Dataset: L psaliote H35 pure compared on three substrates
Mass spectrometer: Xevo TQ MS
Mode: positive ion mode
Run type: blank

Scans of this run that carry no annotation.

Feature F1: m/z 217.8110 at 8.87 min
-----
  95.9752/19.7
  96.9572/45.2
  108.9692/19.3
  125.9706/23.2
  135.9294/20.0
  141.0123/100.0
  149.8748/17.9
  165.0613/28.3
  171.9439/22.1
  177.0204/30.4
  189.1000/30.0
  201.0464/72.1
  201.0601/22.8
  202.0453/19.7
-----

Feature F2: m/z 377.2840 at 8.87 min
-----
  228.7961/5.3
  251.0274/5.2
  251.1806/17.7
  252.1871/5.9
  265.1978/6.9
  274.7927/5.7
  295.0119/6.0
  318.7938/12.9
  331.1349/8.3
  333.1560/10.3
  334.1548/7.8
  335.1670/100.0
  336.1685/43.5
  337.1822/29.9
-----

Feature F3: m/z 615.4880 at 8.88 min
-----
  105.0731/26.3
  109.0975/23.0
  318.7875/34.5
  414.8695/23.0
  457.0935/21.8
  462.7154/100.0
  497.1521/22.4
  510.7763/20.7
  519.4855/27.7
  523.4437/23.0
  525.4678/23.3
  529.0385/51.2
  574.0245/68.9
  575.0365/33.2
-----

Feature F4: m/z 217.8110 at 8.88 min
-----
  92.0477/11.5
  111.9665/34.4
  141.0067/10.9
  155.9895/10.9
  157.9726/10.9
  158.9683/15.8
  162.9900/9.8
  165.0573/10.2
  174.0163/26.6
  175.0680/9.8
  183.9345/18.8
  201.0483/100.0
  205.0916/10.2
  205.2401/18.6
-----

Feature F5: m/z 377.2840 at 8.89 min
-----
  194.0785/5.6
  246.8012/5.6
  251.0256/9.2
  251.1791/19.7
  252.1869/9.9
  274.7984/11.4
  295.0109/6.0
  297.1516/11.9
  318.7949/9.2
  333.1520/30.0
  334.1465/6.3
  335.1678/100.0
  336.1715/33.7
  337.1819/34.7
-----

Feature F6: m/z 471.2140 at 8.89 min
-----
  140.9996/59.2
  246.9888/87.7
  248.8165/59.9
  316.7408/74.9
  322.7486/57.8
  324.8886/75.5
  326.7981/100.0
  368.2485/58.5
  368.9677/59.9
  371.7989/73.1
  385.7506/91.2
  387.8897/76.2
  411.3811/83.0
  436.0935/57.8
-----

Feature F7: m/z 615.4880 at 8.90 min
-----
  281.0535/68.9
  283.0599/85.1
  297.2413/48.2
  318.7974/53.2
  418.3472/47.5
  427.3916/50.0
  489.4267/55.0
  525.1677/95.7
  529.0257/63.8
  533.0968/69.4
  574.0336/100.0
  575.0191/55.0
  575.3981/46.3
  575.9696/78.8
-----

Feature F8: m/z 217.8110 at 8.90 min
-----
  77.0349/50.2
  95.9737/72.7
  129.9757/52.4
  141.0111/83.6
  142.0132/34.8
  174.0165/53.7
  177.9560/37.0
  178.0099/37.9
  183.9332/39.6
  201.0403/100.0
  202.0567/72.7
  202.0737/44.9
  203.0665/43.6
  206.0936/49.8
-----

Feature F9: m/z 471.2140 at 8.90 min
-----
  240.9352/40.7
  246.8548/37.7
  295.0152/62.8
  318.7970/61.9
  324.1084/100.0
  346.8471/57.1
  348.1461/39.4
  352.3823/60.6
  367.7400/43.3
  388.7419/53.7
  393.9046/50.6
  395.3549/42.0
  431.2089/42.8
  454.1219/47.2
-----

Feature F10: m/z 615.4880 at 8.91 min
-----
  318.7864/27.9
  358.8838/30.7
  383.0192/35.8
  393.3278/38.6
  415.8653/38.3
  441.7071/27.2
  456.0932/23.7
  481.3253/32.3
  494.0558/26.6
  574.0360/100.0
  575.0320/30.1
  575.1297/27.6
  586.5348/26.3
  599.5130/34.8
-----

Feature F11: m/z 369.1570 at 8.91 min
-----
  207.9317/10.0
  215.8491/7.8
  218.8645/14.7
  232.8224/7.2
  234.8416/9.4
  260.3228/11.4
  267.0020/41.3
  270.8199/8.1
  310.9946/10.7
  323.0113/11.1
  326.9565/12.0
  327.9272/9.3
  331.1502/8.3
  355.0691/100.0
-----

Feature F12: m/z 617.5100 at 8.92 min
-----
  159.1245/11.3
  251.0155/12.4
  323.2692/18.1
  331.2649/16.8
  431.2362/11.9
  440.1247/11.9
  462.3276/12.4
  475.0064/26.1
  491.7039/21.7
  508.8921/33.0
  530.3897/12.7
  599.5162/13.0
  615.5071/11.3
  617.5184/100.0
-----

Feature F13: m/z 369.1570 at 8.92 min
-----
  73.0456/6.7
  172.8639/9.1
  212.0830/10.1
  218.8638/8.1
  244.9664/6.5
  266.9973/45.8
  268.9803/6.6
  285.0066/8.1
  288.8713/8.1
  326.9707/6.2
  328.1484/6.9
  328.9484/10.5
  331.1591/15.3
  355.0706/100.0
-----

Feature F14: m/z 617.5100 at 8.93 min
-----
  135.1200/7.9
  339.2967/7.1
  346.3193/6.1
  381.0281/7.3
  428.2716/9.2
  438.1171/6.9
  543.4616/7.9
  545.5277/6.0
  556.9220/6.3
  570.8865/6.2
  599.4803/6.4
  601.4982/8.4
  602.3893/7.3
  617.5136/100.0
-----

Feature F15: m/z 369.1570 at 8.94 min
-----
  170.8712/5.9
  198.8228/10.4
  218.8703/12.4
  253.0966/7.1
  266.9984/53.4
  270.8279/18.8
  284.9858/6.4
  290.8038/6.6
  291.8384/8.8
  314.8042/6.1
  326.9559/9.7
  330.9135/5.9
  330.9308/7.6
  355.0676/100.0
-----

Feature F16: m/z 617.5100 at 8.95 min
-----
  312.1169/13.2
  339.2978/10.6
  395.1795/10.5
  427.7033/13.8
  431.3417/15.2
  460.6784/9.6
  488.8963/9.1
  513.7180/9.4
  529.3513/10.6
  568.1566/12.0
  576.2336/12.9
  578.9930/16.3
  615.4920/19.3
  617.5127/100.0
-----

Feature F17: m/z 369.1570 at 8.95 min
-----
  172.8629/10.6
  205.0055/6.8
  218.8668/16.1
  262.8433/8.5
  267.0000/70.4
  268.9927/9.5
  283.3217/7.5
  285.0036/8.8
  286.8996/6.7
  288.8761/6.9
  327.8779/8.6
  331.1671/7.9
  355.0695/100.0
  356.0770/10.7
-----

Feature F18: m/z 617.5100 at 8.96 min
-----
  95.0900/12.8
  206.0134/12.1
  228.8995/10.7
  335.1606/49.1
  419.6715/12.2
  459.2819/13.3
  474.6918/15.2
  506.1798/12.4
  543.4813/15.7
  576.0049/13.4
  576.0242/10.7
  599.5122/12.5
  601.5019/16.1
  617.5102/100.0
-----

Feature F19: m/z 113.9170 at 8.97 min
-----
  96.9605/100.0
-----

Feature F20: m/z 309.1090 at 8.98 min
-----
  151.0198/43.6
  156.8947/38.6
  164.8729/81.7
  165.8748/42.1
  209.8757/60.8
  210.8816/63.4
  223.8507/36.6
  230.8940/47.4
  239.8613/38.6
  254.8684/100.0
  256.8658/40.4
  269.0776/41.6
  288.0384/36.6
  298.7710/37.8
-----

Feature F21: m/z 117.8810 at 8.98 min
-----
  59.0707/34.4
  60.9842/97.4
  61.0114/26.6
  86.0914/23.6
  92.0450/35.4
  102.0076/100.0
-----

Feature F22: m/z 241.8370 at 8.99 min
-----
  96.9371/41.2
  114.9528/41.2
  137.9704/49.7
  157.0026/46.0
  157.8753/52.3
  159.0164/51.0
  159.9706/71.2
  183.9336/100.0
  184.0242/52.9
  198.1234/40.5
  201.0980/40.5
  201.8611/89.6
  201.8731/52.2
  202.9816/72.6
-----

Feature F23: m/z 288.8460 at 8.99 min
-----
  155.0081/16.9
  169.8769/39.1
  175.0147/35.5
  179.9794/22.9
  189.8618/16.7
  209.0251/31.1
  213.8639/86.5
  214.8702/18.3
  248.0497/17.3
  250.0084/16.7
  251.0341/21.1
  264.7990/17.9
  269.9800/100.0
  270.9771/27.7
-----

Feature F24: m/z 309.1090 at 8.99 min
-----
  137.9615/27.2
  141.9579/32.6
  210.8676/36.6
  210.8841/36.2
  221.8925/38.5
  225.0724/34.7
  226.8723/56.6
  227.0715/32.4
  228.8785/41.1
  230.8873/37.6
  254.8676/100.0
  261.0582/31.8
  269.0802/53.7
  288.0709/31.8
-----
